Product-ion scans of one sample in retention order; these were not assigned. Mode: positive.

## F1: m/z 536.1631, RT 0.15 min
- LARGE [>20%]: 299.061 149.044 281.050 344.975 167.055
- MEDIUM [5-20%]: 415.035 359.028 221.084 223.063 225.042 239.094 341.017

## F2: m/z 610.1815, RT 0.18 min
- LARGE [>20%]: 355.069 285.009 221.084 299.061
- MEDIUM [5-20%]: 239.094 149.044 281.050 400.984 415.035 418.994 344.975
- SMALL [<5%]: 167.055

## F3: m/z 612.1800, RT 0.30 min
- LARGE [>20%]: 357.067 285.009 287.006 149.044 355.068 221.084 286.009 301.058 299.061 239.094 356.070 420.992 223.081 167.055 402.982 281.051 283.048
- MEDIUM [5-20%]: 300.062

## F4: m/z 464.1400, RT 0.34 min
- LARGE [>20%]: 447.270
- MEDIUM [5-20%]: 446.401 419.310 401.392
- SMALL [<5%]: 404.173

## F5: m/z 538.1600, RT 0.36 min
- LARGE [>20%]: 301.058 299.061 149.044 417.033 283.048 281.050 300.061 346.973 167.055 282.051 361.024
- MEDIUM [5-20%]: 151.041 416.036 221.083 415.034 343.015 344.975 223.065

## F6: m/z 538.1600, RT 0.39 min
- LARGE [>20%]: 521.288 505.298
- MEDIUM [5-20%]: 283.283 282.220
- SMALL [<5%]: 520.011 521.897

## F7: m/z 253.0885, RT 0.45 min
- LARGE [>20%]: 236.241 138.181 153.203 197.127
- MEDIUM [5-20%]: 123.030 175.143 189.191 236.951 166.917 135.168 177.158 234.129 97.910
- SMALL [<5%]: 182.165 137.167 121.051

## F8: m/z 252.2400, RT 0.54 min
- LARGE [>20%]: 153.138 195.223 235.230
- MEDIUM [5-20%]: 153.853 140.958 113.882
- SMALL [<5%]: 189.102 239.910

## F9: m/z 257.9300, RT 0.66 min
- LARGE [>20%]: 257.932
- MEDIUM [5-20%]: 232.975 241.144 136.931 240.969 111.942 244.814 172.944 172.951

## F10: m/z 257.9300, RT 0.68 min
- LARGE [>20%]: 241.304 240.259 197.179
- MEDIUM [5-20%]: 216.747 175.172 243.988 221.750 127.030 138.134 158.125 214.219 110.107
- SMALL [<5%]: 243.296 154.979

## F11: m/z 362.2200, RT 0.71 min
- LARGE [>20%]: 299.258 345.139 344.236 317.292 232.253 320.687 303.077 302.184 318.155
- MEDIUM [5-20%]: 265.133 286.975 219.268 304.176 115.125 231.008 157.189 328.402 238.989

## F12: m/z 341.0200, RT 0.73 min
- LARGE [>20%]: 341.017
- MEDIUM [5-20%]: 324.986
- SMALL [<5%]: 256.889 123.005 274.895 161.001 152.854 192.926

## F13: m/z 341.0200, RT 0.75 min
- LARGE [>20%]: 323.394 281.197 322.751 325.276 324.390 312.341
- MEDIUM [5-20%]: 297.224 299.363 326.264 243.229 242.138 282.076 285.027 241.205 245.007 179.111 142.163 253.303

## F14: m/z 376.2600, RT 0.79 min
- LARGE [>20%]: 359.201 358.425 313.335 341.335 331.167 316.379
- MEDIUM [5-20%]: 332.214 335.137 288.330 317.230 113.111 315.139 348.197 333.762 196.976 318.340 305.154 275.249

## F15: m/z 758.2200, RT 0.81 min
- LARGE [>20%]: 299.061 359.027 415.035 281.051 355.069 149.044 429.088 221.084 225.042 341.017
- MEDIUM [5-20%]: 239.094 503.104 184.073 167.055 344.976
- SMALL [<5%]: 285.009

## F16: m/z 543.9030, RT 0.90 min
- LARGE [>20%]: 526.387 527.287 525.699 463.546 480.489 481.331 485.289 439.424 487.467 484.371
- MEDIUM [5-20%]: 459.125 483.588 500.399 368.893 424.412 423.766 509.541 512.222

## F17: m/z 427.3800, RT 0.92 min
- LARGE [>20%]: 269.258 315.386 287.284
- MEDIUM [5-20%]: 409.252 185.163 129.076 367.244 329.037 111.075

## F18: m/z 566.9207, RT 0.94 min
- LARGE [>20%]: 548.772 549.651 526.069 507.275 469.093 506.553 503.479 521.695
- MEDIUM [5-20%]: 511.450 522.414 453.476 531.650 508.272 476.422 523.069 550.697 489.499 479.390

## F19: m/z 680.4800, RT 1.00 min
- LARGE [>20%]: 663.042 662.194 624.625 672.248 635.852 568.542 663.813 541.237 639.002 618.205 593.291 620.572
- MEDIUM [5-20%]: 530.245 596.429 623.571 619.650 576.828 582.339

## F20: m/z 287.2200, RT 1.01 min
- LARGE [>20%]: 177.067
- MEDIUM [5-20%]: 185.116 203.127 128.953
- SMALL [<5%]: 160.977

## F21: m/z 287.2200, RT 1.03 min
- LARGE [>20%]: 245.207 269.244 177.191 227.247
- MEDIUM [5-20%]: 270.315 246.019 196.917 241.238
- SMALL [<5%]: 243.186 242.209

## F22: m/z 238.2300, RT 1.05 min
- LARGE [>20%]: 197.074 138.143 124.165 196.133 141.185 178.051
- MEDIUM [5-20%]: 198.019 167.195 180.214
- SMALL [<5%]: 142.976

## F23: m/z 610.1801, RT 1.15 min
- LARGE [>20%]: 355.069 285.009 221.084 299.061
- MEDIUM [5-20%]: 239.094 149.044 281.050 415.036 400.983 418.994 167.055
- SMALL [<5%]: 344.975

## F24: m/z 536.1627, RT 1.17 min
- LARGE [>20%]: 299.061 281.050 149.044 415.035 344.975
- MEDIUM [5-20%]: 167.055 359.027 223.063 221.084 239.094 341.017

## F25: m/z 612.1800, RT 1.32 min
- LARGE [>20%]: 357.066 355.069 356.069 285.008 221.083 287.006 149.044
- MEDIUM [5-20%]: 239.094 299.061 402.982 301.058 286.008 281.050 420.991 223.080 167.055 417.033 300.061

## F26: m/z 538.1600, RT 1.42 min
- LARGE [>20%]: 301.058 417.033 299.061 149.044 283.048 281.050 300.062 167.055 346.973 361.025 282.050 151.041
- MEDIUM [5-20%]: 415.033 344.976 221.084 223.065 345.976 416.035

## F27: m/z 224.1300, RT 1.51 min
- LARGE [>20%]: 152.186 138.125 183.194 167.168
- MEDIUM [5-20%]: 165.146 180.180 153.167 150.842 126.000 153.840 195.219
- SMALL [<5%]: 166.187 155.015 124.904

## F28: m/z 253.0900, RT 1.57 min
- LARGE [>20%]: 235.217 180.228 196.202 181.216 236.266
- MEDIUM [5-20%]: 195.181 217.221 197.193 211.193

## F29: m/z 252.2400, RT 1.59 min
- LARGE [>20%]: 180.210 153.192 138.153
- MEDIUM [5-20%]: 140.184
- SMALL [<5%]: 234.284

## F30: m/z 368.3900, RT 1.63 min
- LARGE [>20%]: 351.254 340.375 309.262 308.377 333.770 327.265 297.158
- MEDIUM [5-20%]: 325.151 326.309 323.050 294.328 301.225 219.045 324.338 310.168 257.102 270.205 283.173

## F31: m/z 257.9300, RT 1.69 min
- LARGE [>20%]: 257.932
- MEDIUM [5-20%]: 196.964 176.997 223.132 172.943 164.901 93.950 182.991

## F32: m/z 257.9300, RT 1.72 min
- LARGE [>20%]: 241.240 240.296 239.200
- MEDIUM [5-20%]: 223.193 215.043 242.234 217.155 174.189 213.199 221.207 197.236 222.277

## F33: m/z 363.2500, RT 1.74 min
- LARGE [>20%]: 247.166 345.229 303.137 265.258 148.969
- MEDIUM [5-20%]: 346.324 327.309 319.110 305.146 307.251 257.203 300.286 248.088
- SMALL [<5%]: 265.984 233.184 328.188

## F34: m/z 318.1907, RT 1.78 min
- LARGE [>20%]: 301.186 156.907 258.193 300.185
- MEDIUM [5-20%]: 277.119 276.077 259.079 289.352 101.098 169.089 301.920 237.249 191.165 220.246 280.798 265.208 298.263 165.116

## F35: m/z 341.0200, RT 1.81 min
- LARGE [>20%]: 341.017
- MEDIUM [5-20%]: 324.986
- SMALL [<5%]: 297.351 151.124 328.333

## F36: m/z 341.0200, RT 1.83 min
- LARGE [>20%]: 322.663 281.129 324.299 279.276 253.319 326.235 282.274 300.170
- MEDIUM [5-20%]: 280.262 249.260 299.236 108.944 244.037 283.143 303.979 277.976 313.285 310.952

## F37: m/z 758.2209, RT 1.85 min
- LARGE [>20%]: 299.061 359.028 149.044 281.050 415.035 355.069 221.083 341.017 225.042 167.055 239.095
- MEDIUM [5-20%]: 344.977 184.073 429.088 285.008
- SMALL [<5%]: 626.351 338.867 106.924

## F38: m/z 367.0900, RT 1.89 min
- LARGE [>20%]: 309.144 340.324 307.197
- MEDIUM [5-20%]: 350.428 331.313 321.355 310.280 323.239 265.182
- SMALL [<5%]: 95.067

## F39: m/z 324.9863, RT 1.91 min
- LARGE [>20%]: 285.077 281.268 207.157 261.283 265.189 271.254 284.065 263.135 249.298 193.883 195.011 137.173 283.125 293.235 198.138 143.119 254.312 192.200

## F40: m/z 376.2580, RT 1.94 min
- LARGE [>20%]: 359.359 331.231 313.228 341.349 316.330 317.001 273.213 169.147
- MEDIUM [5-20%]: 279.260 362.321 315.253 304.326 195.105 332.047 251.183 276.164 318.343 239.157

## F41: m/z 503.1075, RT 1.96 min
- LARGE [>20%]: 281.170 485.330 415.281 443.184 439.349 341.249 405.324 440.517
- MEDIUM [5-20%]: 363.384 486.168 229.801 445.288 487.080 481.513 319.357 281.834 458.345 299.187

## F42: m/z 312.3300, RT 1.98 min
- LARGE [>20%]: 294.360 295.146
- MEDIUM [5-20%]: 152.142 277.219 281.760 252.309 250.129 269.191 228.283 256.281 299.699
- SMALL [<5%]: 101.102 268.034

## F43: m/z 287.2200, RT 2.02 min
- LARGE [>20%]: 177.067
- MEDIUM [5-20%]: 185.116 203.127 224.966 128.953 160.977
- SMALL [<5%]: 124.999

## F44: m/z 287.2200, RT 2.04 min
- LARGE [>20%]: 245.273 269.244
- MEDIUM [5-20%]: 177.119 185.221 270.287 187.131 231.284 229.235

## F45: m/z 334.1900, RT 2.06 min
- LARGE [>20%]: 317.263 316.198 275.126 113.113 101.125 169.172
- MEDIUM [5-20%]: 257.307 183.232 234.220 299.331 139.102 274.205 249.104 171.216 202.039 217.265 180.121 252.113

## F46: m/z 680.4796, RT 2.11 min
- LARGE [>20%]: 662.681 624.668 663.612 636.317
- MEDIUM [5-20%]: 620.403 637.333 625.433 617.541 595.048 623.602 578.507 448.201 525.355 560.233 413.430 660.916 548.253 564.857

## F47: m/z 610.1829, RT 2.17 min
- LARGE [>20%]: 355.069 285.009 221.084 299.061
- MEDIUM [5-20%]: 239.094 149.044 281.050 400.984 415.035 418.994 167.055 344.975

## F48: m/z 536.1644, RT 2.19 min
- LARGE [>20%]: 299.061 281.050 149.044 415.035 344.975
- MEDIUM [5-20%]: 167.055 359.027 223.063 221.084 239.094 341.016

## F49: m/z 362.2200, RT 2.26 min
- LARGE [>20%]: 345.314 344.272 232.217 317.383 303.225 299.226 264.015 321.050
- MEDIUM [5-20%]: 232.873 225.286 304.164 327.373 320.224 250.078 346.926 220.121 267.334 316.334

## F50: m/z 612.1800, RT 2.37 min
- LARGE [>20%]: 357.067 355.069 356.070 221.084 285.009 149.044 287.006
- MEDIUM [5-20%]: 239.094 299.061 301.058 417.034 223.080 402.982 420.992 281.050 300.062 286.010 167.055

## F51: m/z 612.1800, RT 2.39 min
- LARGE [>20%]: 357.139 355.150 356.157
- MEDIUM [5-20%]: 579.284 595.267 373.209
- SMALL [<5%]: 594.565 417.191 281.088

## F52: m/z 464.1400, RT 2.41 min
- LARGE [>20%]: 447.282
- MEDIUM [5-20%]: 446.279 419.459

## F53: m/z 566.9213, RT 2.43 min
- LARGE [>20%]: 549.450 507.234 548.522 523.121 526.193 469.235 523.899 550.347 522.330
- MEDIUM [5-20%]: 503.742 506.435 468.365 508.471 323.270 435.721 530.723 558.840 434.297

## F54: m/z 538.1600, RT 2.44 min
- LARGE [>20%]: 301.058 417.034 299.061 149.044 281.051 283.048 300.061 346.973 167.055 151.041
- MEDIUM [5-20%]: 282.051 361.025 416.037 223.065 415.035 343.016 150.044 345.975

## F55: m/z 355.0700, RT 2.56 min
- LARGE [>20%]: 355.069 285.009
- MEDIUM [5-20%]: 294.989 309.005 247.092
- SMALL [<5%]: 256.881 274.892 103.075 268.979 120.966 257.033 265.017 143.081

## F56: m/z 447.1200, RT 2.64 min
- LARGE [>20%]: 431.250
- MEDIUM [5-20%]: 429.450 430.317 343.156
- SMALL [<5%]: 402.432

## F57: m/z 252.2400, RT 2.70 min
- LARGE [>20%]: 234.240 138.180 235.265 140.186 180.943 224.230
- MEDIUM [5-20%]: 124.155 210.268 207.254 154.083
- SMALL [<5%]: 163.036

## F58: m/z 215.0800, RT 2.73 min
- LARGE [>20%]: 159.056 197.218
- MEDIUM [5-20%]: 187.226 155.119 198.216 179.157
- SMALL [<5%]: 159.938

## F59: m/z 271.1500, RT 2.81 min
- LARGE [>20%]: 225.234 253.240 197.150
- MEDIUM [5-20%]: 235.201 169.153 215.156 252.250 211.188 226.015 141.151 167.135 195.189
- SMALL [<5%]: 153.119

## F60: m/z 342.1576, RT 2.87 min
- LARGE [>20%]: 325.311 213.141
- MEDIUM [5-20%]: 325.938 286.307
- SMALL [<5%]: 323.260

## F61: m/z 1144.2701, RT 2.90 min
- LARGE [>20%]: 1109.536 961.521 1127.547 769.401
- MEDIUM [5-20%]: 1126.852 577.398 917.421 1091.889 919.637 1058.615 1091.109 385.222 1128.574 1053.809 1009.054 761.374 1049.910
- SMALL [<5%]: 979.002

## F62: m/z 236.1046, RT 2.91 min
- LARGE [>20%]: 236.104 178.062 219.101 97.088
- SMALL [<5%]: 150.031 177.055 154.122

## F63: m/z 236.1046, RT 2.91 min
- LARGE [>20%]: 219.200 218.206
- MEDIUM [5-20%]: 217.195
- SMALL [<5%]: 208.164 192.207

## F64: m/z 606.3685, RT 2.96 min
- LARGE [>20%]: 589.526 598.017
- MEDIUM [5-20%]: 588.721 571.511

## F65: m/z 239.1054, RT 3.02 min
- LARGE [>20%]: 221.147 133.059 177.199 193.200
- MEDIUM [5-20%]: 89.043 197.214 179.172 175.159 203.185 195.167 180.058
- SMALL [<5%]: 131.158 183.176

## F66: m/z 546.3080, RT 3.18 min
- LARGE [>20%]: 528.457 529.573 501.565 500.582
- MEDIUM [5-20%]: 537.603 511.510 483.198 477.429 534.948 510.729 443.224 425.464 502.267 458.516 448.916 451.136 493.436 373.342

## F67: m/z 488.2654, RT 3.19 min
- LARGE [>20%]: 479.570 470.440
- MEDIUM [5-20%]: 471.429
- SMALL [<5%]: 453.393

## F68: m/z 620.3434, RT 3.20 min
- LARGE [>20%]: 611.819 603.479
- MEDIUM [5-20%]: 602.556 585.488
- SMALL [<5%]: 575.677 589.653

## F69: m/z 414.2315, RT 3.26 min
- LARGE [>20%]: 396.392 405.310 406.386 378.341
- MEDIUM [5-20%]: 397.432 361.233 273.832 327.346 354.382 113.143 209.012 381.447 251.294 345.394 282.227 382.292 340.398 325.395

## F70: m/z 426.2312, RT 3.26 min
- LARGE [>20%]: 408.376 409.291
- MEDIUM [5-20%]: 417.491 391.310 113.089 123.118 307.313 184.185 115.053 101.123 345.377 329.363 294.347
- SMALL [<5%]: 171.206 131.103 366.438 407.332 357.326

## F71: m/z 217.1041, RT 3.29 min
- LARGE [>20%]: 156.200 83.098 172.204 138.183 138.915 187.878
- MEDIUM [5-20%]: 192.199 105.110 173.068 149.819 126.057 90.121 135.050 198.179

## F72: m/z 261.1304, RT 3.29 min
- LARGE [>20%]: 244.283 243.306 110.008 68.980 170.110 160.115 192.025 165.179 148.078 226.217 187.165
- MEDIUM [5-20%]: 106.945 221.824 120.142 201.945 257.196 181.822

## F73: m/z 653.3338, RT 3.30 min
- LARGE [>20%]: 571.297 636.641 489.235
- MEDIUM [5-20%]: 570.560 635.815 503.327
- SMALL [<5%]: 488.354

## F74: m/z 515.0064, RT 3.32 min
- LARGE [>20%]: 186.995 268.998 104.992

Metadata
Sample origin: Homo sapiens
Instrument: LTQ Orbitrap Velos
This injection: time: 0 h; material: primary human airway epithelial cells; method: lipidomics LC-MS/MS positive mode, HSS T3 column, LTQ Orbitrap Velos; treatment: mock infection
Dataset: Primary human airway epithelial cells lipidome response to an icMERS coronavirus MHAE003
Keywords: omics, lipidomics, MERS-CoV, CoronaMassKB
